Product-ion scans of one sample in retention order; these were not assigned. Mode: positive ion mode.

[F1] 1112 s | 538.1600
strong (>30%): 504.982 520.991
medium (5-30%): 280.973 282.961
weak (<5%): 281.993

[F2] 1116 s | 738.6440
strong (>30%): 183.975
medium (5-30%): 184.928 721.552

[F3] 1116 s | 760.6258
strong (>30%): 577.562 701.556
medium (5-30%): 146.982
weak (<5%): 760.629

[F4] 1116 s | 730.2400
strong (>30%): 183.986 681.086
medium (5-30%): 184.992 237.052 680.430 711.528 712.593

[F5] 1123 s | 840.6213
strong (>30%): 146.981 285.016 479.289 480.292 538.573 556.584 572.476 688.512 718.525 755.529 781.512
medium (5-30%): 104.107 655.571 696.465

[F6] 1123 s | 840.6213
strong (>30%): 655.495 755.464 781.427 782.479
medium (5-30%): 480.263 556.425 688.474 718.412 780.505 804.586 805.431 808.668 822.400
weak (<5%): 809.504

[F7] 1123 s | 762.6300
strong (>30%): 578.566 579.570 703.562
medium (5-30%): 146.982 577.563 702.558

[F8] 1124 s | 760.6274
strong (>30%): 577.562 701.556
medium (5-30%): 146.982 184.073
weak (<5%): 760.630

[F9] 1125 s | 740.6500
strong (>30%): 183.977 184.954
medium (5-30%): 186.027 722.478

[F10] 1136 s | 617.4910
strong (>30%): 557.463 559.432 599.417
medium (5-30%): 254.993 487.198 501.320 515.322 529.265 532.891 543.196 558.372 598.610 600.426 608.427

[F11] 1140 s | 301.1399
strong (>30%): 240.253 301.138
medium (5-30%): 283.196
weak (<5%): 170.994 241.046 245.028 255.238 259.117 284.157

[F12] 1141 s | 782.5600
strong (>30%): 146.982 184.073 598.488 599.492
medium (5-30%): 147.985 576.507 577.510 597.484 722.480 723.485 782.552

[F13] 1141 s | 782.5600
strong (>30%): 722.485 723.447
medium (5-30%): 184.019 598.499 599.493 721.591

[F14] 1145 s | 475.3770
strong (>30%): 148.952 303.169 321.135
medium (5-30%): 85.060 99.046 155.018 419.224 457.373
weak (<5%): 475.379

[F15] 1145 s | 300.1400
strong (>30%): 254.217 282.164 283.168
medium (5-30%): 117.103 153.125 168.128 169.102 186.915 210.175 241.011 253.151 265.217 272.201 281.305

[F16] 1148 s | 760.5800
strong (>30%): 184.073 577.562
medium (5-30%): 185.077 186.078 701.556

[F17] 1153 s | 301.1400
strong (>30%): 240.284
medium (5-30%): 153.098 170.998 213.200 241.280 255.239 283.215 284.236
weak (<5%): 189.217 211.196 245.184

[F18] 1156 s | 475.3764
strong (>30%): 148.952 303.080 321.141
medium (5-30%): 85.117 99.094 155.080 419.105 457.332

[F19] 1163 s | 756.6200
strong (>30%): 184.073 185.077
medium (5-30%): 186.078

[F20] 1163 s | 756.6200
strong (>30%): 183.983 184.973
medium (5-30%): 185.990

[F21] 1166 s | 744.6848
strong (>30%): 462.434 685.564
medium (5-30%): 184.053 341.255 415.236 443.182 503.009 506.424 559.474 662.749 698.837 709.246 726.708 727.430

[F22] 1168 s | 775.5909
strong (>30%): 146.982 570.547 592.528 716.521
medium (5-30%): 474.296 775.594

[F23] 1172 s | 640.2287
strong (>30%): 237.051
medium (5-30%): 311.074 371.056 385.047

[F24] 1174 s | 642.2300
strong (>30%): 237.079 238.080 239.076

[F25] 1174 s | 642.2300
strong (>30%): 237.020 238.030 239.027
medium (5-30%): 311.049 313.060 371.126 373.060 387.156 461.201
weak (<5%): 372.078

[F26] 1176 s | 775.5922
strong (>30%): 146.982 570.547 592.529 716.521
medium (5-30%): 474.297 775.595

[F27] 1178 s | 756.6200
strong (>30%): 184.073 185.077
medium (5-30%): 186.077

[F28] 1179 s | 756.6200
strong (>30%): 184.009 185.035
medium (5-30%): 186.048

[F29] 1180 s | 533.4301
strong (>30%): 474.269 515.375 516.334
medium (5-30%): 343.274 347.177 403.342 445.358 459.212 473.355 475.276 477.167 487.459 524.598 525.323

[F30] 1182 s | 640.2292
strong (>30%): 237.006
medium (5-30%): 311.032 371.036 385.013
weak (<5%): 623.460

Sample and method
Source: Homo sapiens
Acquired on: LTQ Velos ETD
Method: LC-MS/MS lipidomics, positive mode
Material: cerebrospinal fluid
Clinical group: undiagnosed disease patient or relative
Title: Undiagnosed Disease Network Study Results, CSF lipidomics and metabolomics
Accession: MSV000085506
